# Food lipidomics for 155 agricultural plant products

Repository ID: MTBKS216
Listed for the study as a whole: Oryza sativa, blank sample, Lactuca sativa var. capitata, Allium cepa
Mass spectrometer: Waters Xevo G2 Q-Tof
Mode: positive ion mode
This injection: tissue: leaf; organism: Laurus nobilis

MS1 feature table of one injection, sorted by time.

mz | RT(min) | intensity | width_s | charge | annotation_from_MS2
865.194 | 0.23 | 2.2e4 | 7 | 1 |
263.072 | 0.23 | 1.0e4 | 5 | - |
160.096 | 0.23 | 5.8e3 | 5 | - |
146.080 | 0.23 | 5.5e3 | 5 | - |
1153.263 | 0.23 | 4.1e3 | 5 | 1 |
285.132 | 0.23 | 3.0e3 | 10 | - |
312.121 | 0.27 | 1.9e5 | 9 | 1 |
295.095 | 0.27 | 1.0e5 | 7 | 1 | C18H15O4+
330.168 | 0.27 | 8.2e4 | 7 | - | C19H24NO4+
326.137 | 0.27 | 6.7e4 | 7 | - |
286.142 | 0.27 | 6.4e4 | 7 | 1 | C17H20NO3+
342.168 | 0.27 | 6.3e4 | 7 | - |
328.152 | 0.27 | 6.2e4 | 7 | 1 |
300.158 | 0.27 | 5.1e4 | 9 | 1 |
291.085 | 0.27 | 4.9e4 | 7 | - |
579.148 | 0.27 | 2.3e4 | 7 | 1 |
386.158 | 0.27 | 1.1e4 | 7 | - |
284.126 | 0.27 | 8.8e3 | 5 | - |
139.038 | 0.27 | 8.5e3 | 7 | - |
297.106 | 0.27 | 5.4e3 | 7 | - |
127.038 | 0.27 | 3.4e3 | 7 | - |
187.059 | 0.27 | 3.3e3 | 5 | - |
265.083 | 0.27 | 3.2e3 | 7 | - |
219.101 | 0.27 | 3.1e3 | 7 | - |
258.117 | 0.27 | 2.9e3 | 5 | - |
310.106 | 0.30 | 1.0e5 | 9 | - |
284.184 | 0.30 | 4.9e4 | 7 | 1 |
267.159 | 0.30 | 1.3e4 | 7 | - |
294.082 | 0.30 | 9.9e3 | 7 | - |
303.048 | 0.30 | 9.3e3 | 9 | - |
345.168 | 0.30 | 3.1e3 | 14 | 1 |
249.147 | 0.34 | 5.4e4 | 13 | 1 | C15H21O3+
189.127 | 0.34 | 1.6e4 | 9 | - |
229.122 | 0.34 | 1.3e4 | 11 | - |
253.179 | 0.34 | 1.1e4 | 11 | - |
247.132 | 0.34 | 8.5e3 | 9 | 1 |
265.143 | 0.34 | 7.4e3 | 11 | - |
322.070 | 0.34 | 5.4e3 | 13 | - |
251.162 | 0.34 | 5.3e3 | 17 | 1 |
183.116 | 0.34 | 3.3e3 | 9 | - |
201.126 | 0.34 | 3.1e3 | 11 | - |
231.137 | 0.38 | 1.5e5 | 25 | 1 |
185.132 | 0.38 | 2.7e4 | 23 | 1 |
439.136 | 0.38 | 2.2e4 | 15 | 1 | C24H23O8+
213.127 | 0.38 | 2.1e4 | 23 | 1 | C15H17O+
235.168 | 0.38 | 1.5e4 | 17 | 1 |
266.174 | 0.38 | 1.1e4 | 11 | - |
203.142 | 0.38 | 9.0e3 | 21 | 1 |
320.054 | 0.38 | 5.1e3 | 9 | - |
157.100 | 0.38 | 4.2e3 | 13 | - |
291.193 | 0.38 | 3.7e3 | 13 | - |
175.148 | 0.38 | 3.4e3 | 17 | - |
195.136 | 0.38 | 3.2e3 | 11 | - |
725.182 | 0.38 | 2.8e3 | 15 | - |
237.184 | 0.41 | 9.6e4 | 10 | 1 |
273.204 | 0.41 | 5.4e3 | 8 | - |
295.187 | 0.41 | 5.1e3 | 13 | - |
135.117 | 0.41 | 3.9e3 | 15 | - |
147.043 | 0.41 | 3.0e3 | 21 | - |
219.173 | 0.45 | 3.4e4 | 19 | 1 | C15H23O+
201.163 | 0.45 | 2.3e4 | 21 | 1 |
255.194 | 0.45 | 1.1e4 | 8 | - |
147.044 | 0.45 | 3.7e3 | 19 | - |
161.132 | 0.48 | 1.3e4 | 17 | - |
233.150 | 0.51 | 9.7e3 | 21 | - |
191.179 | 0.51 | 4.0e3 | 17 | 1 |
195.116 | 0.55 | 8.9e3 | 21 | - |
209.117 | 0.55 | 5.7e3 | 9 | - |
193.085 | 0.55 | 3.2e3 | 14 | - |
163.075 | 0.55 | 3.2e3 | 12 | - |
383.256 | 0.59 | 1.0e4 | 14 | 1 |
291.158 | 0.59 | 9.8e3 | 10 | - |
308.184 | 0.59 | 8.4e3 | 9 | 1 |
327.158 | 0.59 | 6.8e3 | 14 | - |
175.075 | 0.59 | 5.3e3 | 12 | 1 |
189.090 | 0.59 | 2.8e3 | 11 | - |
269.199 | 0.62 | 6.3e3 | 10 | 1 |
267.185 | 0.66 | 5.1e3 | 21 | - |
163.148 | 0.69 | 2.9e3 | 35 | - |
217.158 | 0.70 | 1.0e4 | 25 | - |
199.147 | 0.70 | 7.9e3 | 10 | - |
159.080 | 0.75 | 6.5e3 | 11 | 1 |
187.218 | 0.75 | 3.0e3 | 9 | - |
233.153 | 0.79 | 9.7e5 | 12 | 1 |
187.147 | 0.79 | 6.7e5 | 12 | 1 |
215.142 | 0.79 | 3.4e5 | 12 | 1 | C15H19O+
205.158 | 0.79 | 6.9e4 | 12 | 1 | C14H21O+
197.132 | 0.79 | 6.8e4 | 12 | 1 | C15H17+
177.090 | 0.79 | 6.7e4 | 12 | 1 | C11H13O2+
145.101 | 0.79 | 3.0e4 | 12 | 1 |
250.179 | 0.79 | 3.0e4 | 13 | 1 |
159.116 | 0.79 | 2.8e4 | 12 | 1 |
161.132 | 0.79 | 2.8e4 | 12 | 1 |
189.161 | 0.79 | 2.5e4 | 12 | - |
191.106 | 0.79 | 2.1e4 | 12 | 1 |
131.085 | 0.79 | 1.9e4 | 12 | 1 |
147.116 | 0.79 | 1.7e4 | 12 | 1 |
275.199 | 0.79 | 1.7e4 | 11 | 1 |
151.075 | 0.79 | 1.3e4 | 12 | 1 |
163.074 | 0.79 | 1.1e4 | 12 | 1 |
139.074 | 0.79 | 1.0e4 | 13 | 1 |
133.100 | 0.79 | 9.5e3 | 12 | 1 |
137.059 | 0.79 | 9.4e3 | 11 | - |
119.085 | 0.79 | 8.5e3 | 12 | 1 |
105.069 | 0.79 | 8.4e3 | 11 | 1 |
165.090 | 0.79 | 8.2e3 | 12 | 1 |
173.095 | 0.79 | 7.2e3 | 12 | - |
107.085 | 0.79 | 6.3e3 | 12 | 1 |
153.090 | 0.79 | 6.2e3 | 12 | - |
157.101 | 0.79 | 5.4e3 | 12 | 1 |
171.117 | 0.79 | 5.0e3 | 12 | - |
155.085 | 0.79 | 5.0e3 | 10 | 1 |
173.132 | 0.79 | 4.3e3 | 13 | - |
125.059 | 0.79 | 4.2e3 | 12 | - |
109.101 | 0.79 | 4.2e3 | 11 | - |
121.100 | 0.79 | 3.8e3 | 12 | - |
190.167 | 0.79 | 3.4e3 | 14 | - |
233.113 | 0.83 | 5.2e3 | 14 | - |
516.330 | 0.86 | 4.1e3 | 10 | 1 |
203.179 | 0.90 | 2.5e4 | 11 | 1 | C15H23+
327.158 | 0.93 | 2.1e4 | 11 | 1 |
221.189 | 0.93 | 8.0e3 | 9 | 1 |
452.320 | 0.99 | 2.7e3 | 9 | 1 |
217.158 | 1.05 | 3.0e3 | 17 | - |
149.023 | 1.28 | 6.2e3 | 6 | 1 |
384.288 | 1.41 | 3.5e3 | 5 | - |
321.256 | 1.43 | 3.2e3 | 11 | - |
367.261 | 1.43 | 3.7e4 | 11 | 1 | C25H35O2+
219.174 | 1.43 | 2.8e3 | 10 | 1 |
418.293 | 1.44 | 7.3e3 | 6 | 1 |
402.297 | 1.45 | 3.8e3 | 11 | 1 |
205.120 | 1.48 | 4.2e3 | 6 | - |
385.272 | 1.50 | 1.0e4 | 10 | - |
353.266 | 1.50 | 2.8e3 | 9 | 1 |
386.277 | 1.53 | 3.0e3 | 9 | - |
383.257 | 1.57 | 4.6e3 | 7 | 1 |
385.272 | 1.70 | 8.3e3 | 5 | - |
367.262 | 1.70 | 6.6e3 | 6 | - |
487.295 | 1.80 | 5.9e3 | 4 | - |
504.322 | 1.81 | 1.2e4 | 4 | 1 |
228.231 | 1.83 | 4.6e3 | 4 | - |
615.240 | 1.87 | 3.6e3 | 4 | 1 |
217.157 | 1.91 | 5.5e3 | 6 | - |
199.147 | 1.91 | 6.3e3 | 7 | 1 |
496.337 | 1.93 | 4.9e3 | 5 | 1 |
353.266 | 1.93 | 5.3e3 | 7 | - |
435.324 | 2.09 | 3.3e3 | 4 | 1 |
217.157 | 2.16 | 3.8e3 | 6 | 1 |
566.378 | 2.17 | 1.9e5 | 5 | 1 |
427.280 | 2.21 | 3.7e3 | 6 | 1 |
367.261 | 2.23 | 2.9e3 | 6 | - |
315.251 | 2.28 | 2.5e4 | 4 | 1 |
237.184 | 2.30 | 1.1e4 | 5 | - |
219.172 | 2.30 | 3.4e3 | 7 | 1 |
593.274 | 2.33 | 4.3e3 | 6 | 1 |
256.262 | 2.37 | 1.2e4 | 3 | 1 |
435.323 | 2.37 | 8.3e3 | 5 | 1 |
470.357 | 2.37 | 5.3e3 | 3 | 1 |
451.316 | 2.39 | 2.9e3 | 6 | - |
566.395 | 2.49 | 4.5e3 | 10 | - |
583.410 | 2.50 | 2.0e4 | 9 | - |
565.402 | 2.50 | 6.7e3 | 10 | - |
599.408 | 2.54 | 3.1e3 | 9 | - |
601.419 | 2.56 | 7.6e4 | 9 | 1 |
600.413 | 2.56 | 6.4e4 | 10 | - |
584.416 | 2.56 | 8.6e3 | 12 | - |
1138.658 | 2.56 | 3.5e3 | 3 | - |
585.421 | 2.63 | 3.1e3 | 12 | 1 |
282.221 | 2.66 | 5.7e3 | 4 | - |
205.123 | 2.67 | 5.8e3 | 6 | 1 |
428.345 | 2.67 | 5.4e3 | 9 | - |
427.330 | 2.67 | 4.1e3 | 4 | - |
414.336 | 2.67 | 3.5e3 | 7 | 1 |
351.267 | 2.67 | 2.7e3 | 9 | 1 |
369.276 | 2.69 | 1.4e5 | 6 | 1 | C25H37O2+
323.272 | 2.69 | 1.1e4 | 6 | 1 |
163.148 | 2.69 | 9.8e3 | 6 | 1 |
207.137 | 2.69 | 8.3e3 | 4 | - |
386.303 | 2.69 | 5.5e3 | 5 | 1 |
755.571 | 2.69 | 5.0e3 | 3 | - |
414.333 | 2.69 | 4.2e3 | 8 | 1 |
400.317 | 2.69 | 4.0e3 | 9 | 1 |
125.061 | 2.69 | 3.6e3 | 6 | 1 |
161.133 | 2.69 | 3.0e3 | 6 | - |
737.546 | 2.69 | 2.7e3 | 6 | - |
601.419 | 2.71 | 1.5e5 | 5 | 1 | C40H57O4+
583.411 | 2.71 | 1.4e4 | 5 | - |
228.195 | 2.71 | 4.0e3 | 3 | - |
284.293 | 2.79 | 2.3e4 | 4 | 1 |
361.308 | 2.81 | 4.0e3 | 4 | 1 |
228.195 | 2.85 | 4.2e3 | 4 | - |
435.325 | 2.89 | 5.9e3 | 5 | 1 |
407.348 | 2.90 | 4.1e3 | 5 | - |
369.336 | 2.91 | 5.7e3 | 2 | - |
351.325 | 2.91 | 5.5e3 | 3 | - |
411.383 | 2.92 | 3.4e3 | 3 | 1 |
824.545 | 2.95 | 9.9e3 | 4 | 1 |
601.419 | 3.03 | 4.0e4 | 7 | 1 |
600.413 | 3.03 | 3.9e4 | 5 | - |
355.355 | 3.03 | 1.8e4 | 4 | 1 |
